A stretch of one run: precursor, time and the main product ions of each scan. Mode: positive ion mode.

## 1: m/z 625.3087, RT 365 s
# mass RA
1 273.1248 285
2 364.1102 699
3 364.9934 330
4 383.3451 478
5 460.1169 1099
6 462.1072 609
7 462.2471 247
8 463.1970 412
9 487.1093 248
10 488.1158 9999
11 489.1127 4709
12 490.0140 374
13 517.1482 265
14 562.8348 244
15 579.3261 325
16 591.1354 294
17 595.8600 266
18 606.0710 403
19 607.2765 901
20 608.1194 420
21 609.4706 258
22 622.6158 310

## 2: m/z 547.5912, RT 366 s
# mass RA
1 208.0391 169
2 232.9412 692
3 234.9769 349
4 292.9606 715
5 295.0234 297
6 299.9803 395
7 300.9893 167
8 335.0108 201
9 360.0072 2406
10 361.0870 332
11 361.9918 964
12 403.0821 202
13 420.0143 9999
14 421.0432 1628
15 422.0129 3894
16 460.0443 1237
17 462.0525 437
18 528.1155 240
19 528.8231 206
20 529.1591 252
21 530.1437 263
22 531.1348 209

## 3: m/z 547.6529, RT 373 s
# mass RA
1 207.9791 172
2 232.9605 632
3 235.0102 272
4 292.9246 614
5 294.8668 379
6 300.0043 287
7 302.0078 191
8 319.9741 158
9 333.0242 165
10 360.0021 2134
11 360.9757 370
12 361.9976 1233
13 420.0144 9999
14 421.0359 1878
15 421.9975 4465
16 460.0561 1053
17 461.1006 161
18 461.9735 596
19 517.0415 194
20 529.0624 231
21 530.2360 406
22 531.2135 164

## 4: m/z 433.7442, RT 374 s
# mass RA
1 249.0876 373
2 259.0563 6147
3 260.0998 833
4 276.0737 305
5 280.0868 2403
6 284.1003 1094
7 298.1183 851
8 304.9605 246
9 316.1576 1091
10 383.3775 449
11 388.0303 439
12 397.1304 1117
13 398.0688 529
14 401.3291 321
15 413.9333 471
16 414.2356 325
17 415.1248 9999
18 415.3242 551
19 415.8314 264
20 416.1381 3610
21 417.0406 550
22 417.2779 631

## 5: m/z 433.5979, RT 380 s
# mass RA
1 258.9464 3005
2 260.0146 1023
3 280.1987 879
4 299.9650 855
5 316.0653 1048
6 322.8656 748
7 324.7413 726
8 333.0005 869
9 338.0654 842
10 374.0640 829
11 388.0123 853
12 388.9963 946
13 390.9913 946
14 397.2195 1575
15 401.0808 743
16 409.1286 1107
17 414.3252 2070
18 415.1611 9999
19 416.1269 5746
20 416.9034 964
21 417.1769 929
22 424.1494 1468

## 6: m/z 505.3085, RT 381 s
# mass RA
1 291.0275 420
2 299.9663 548
3 318.0075 3186
4 318.9998 519
5 319.9691 1883
6 350.9400 494
7 352.9409 486
8 360.0148 1683
9 362.0382 516
10 378.0059 9999
11 378.9766 1200
12 379.9999 4074
13 447.8603 420
14 459.1804 531
15 460.0357 656
16 469.0541 564
17 471.9029 425
18 486.2615 730
19 487.1296 2695
20 488.2442 1277
21 489.1740 461
22 494.4120 516

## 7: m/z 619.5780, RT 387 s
# mass RA
1 391.2892 287
2 474.2337 336
3 492.2968 317
4 537.2580 590
5 538.3256 262
6 555.3020 1708
7 556.3011 837
8 557.2858 341
9 565.2616 2439
10 566.2950 666
11 573.3016 2199
12 574.3253 1036
13 583.2623 9999
14 584.2505 3142
15 585.2341 870
16 591.2822 2995
17 592.3109 1319
18 600.0936 309
19 601.2863 4284
20 602.2103 1371
21 602.9697 313
22 603.2725 270

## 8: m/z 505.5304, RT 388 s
# mass RA
1 201.0771 664
2 219.0669 545
3 317.9935 4619
4 320.0203 1433
5 325.1243 1701
6 343.0821 498
7 351.0775 1828
8 360.0521 1439
9 377.9928 9999
10 379.0345 2311
11 380.0216 3672
12 459.2026 511
13 460.0617 977
14 470.2976 515
15 476.0759 472
16 478.0425 578
17 479.8654 634
18 483.0142 478
19 486.0202 970
20 487.1646 1765
21 488.1776 1628
22 489.1932 674

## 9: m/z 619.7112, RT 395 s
# mass RA
1 292.1808 399
2 492.2633 679
3 493.2936 389
4 537.3602 494
5 539.3504 423
6 555.2786 1817
7 565.2576 1662
8 566.2665 959
9 573.2584 4355
10 573.3795 532
11 574.2390 2014
12 574.4034 610
13 575.3483 734
14 583.2582 9999
15 584.2681 3076
16 585.2526 894
17 591.2838 7504
18 592.2792 2780
19 600.1205 1278
20 601.2600 6157
21 602.2465 2057
22 603.1843 1202

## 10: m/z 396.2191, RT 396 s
# mass RA
1 227.0765 6225
2 268.1022 5410
3 269.1688 3227
4 282.2618 5683
5 294.1641 4794
6 309.1400 4528
7 310.1236 4748
8 337.1071 3112
9 339.1998 3381
10 349.0317 3618
11 353.0863 3598
12 354.1010 4248
13 363.2897 3859
14 373.9627 3110
15 376.2236 4162
16 377.2167 9999
17 378.1416 8373
18 379.1223 6054
19 379.9779 4350
20 393.3309 3513
21 393.7709 3437
22 394.2060 3396

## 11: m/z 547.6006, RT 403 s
# mass RA
1 207.9549 272
2 232.9839 770
3 234.9674 489
4 275.0002 170
5 292.9561 572
6 294.9648 196
7 299.9570 413
8 301.9895 171
9 360.0246 2346
10 361.0034 301
11 362.0540 1228
12 402.1024 183
13 420.0324 9999
14 421.0360 1676
15 422.0014 4487
16 460.0592 1017
17 462.1117 291
18 520.0210 226
19 528.2626 250
20 529.2035 618
21 530.2054 237
22 531.1314 253

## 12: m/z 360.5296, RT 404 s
# mass RA
1 173.0056 1778
2 232.0843 1867
3 243.0126 7426
4 244.0573 1618
5 248.9906 1770
6 254.8033 2634
7 269.1469 1711
8 287.0201 2331
9 295.1003 2173
10 304.9907 2365
11 311.1473 1842
12 315.7574 2502
13 316.0387 2636
14 317.9593 1709
15 328.2717 3654
16 333.1107 3571
17 339.8670 2095
18 341.1807 4875
19 343.0792 9999
20 344.1243 7074
21 345.1114 3278
22 346.1439 1888

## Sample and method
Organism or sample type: Fungi
Instrument: amaZon X
Preparation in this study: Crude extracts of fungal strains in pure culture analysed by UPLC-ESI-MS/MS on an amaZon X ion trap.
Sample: setting: root endosphere isolate; material: crude extract of pure fungal culture; method: UPLC-ESI-MS/MS, amaZon X
Title: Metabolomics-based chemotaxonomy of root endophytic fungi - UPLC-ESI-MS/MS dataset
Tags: Endophytes, Fungi
Repository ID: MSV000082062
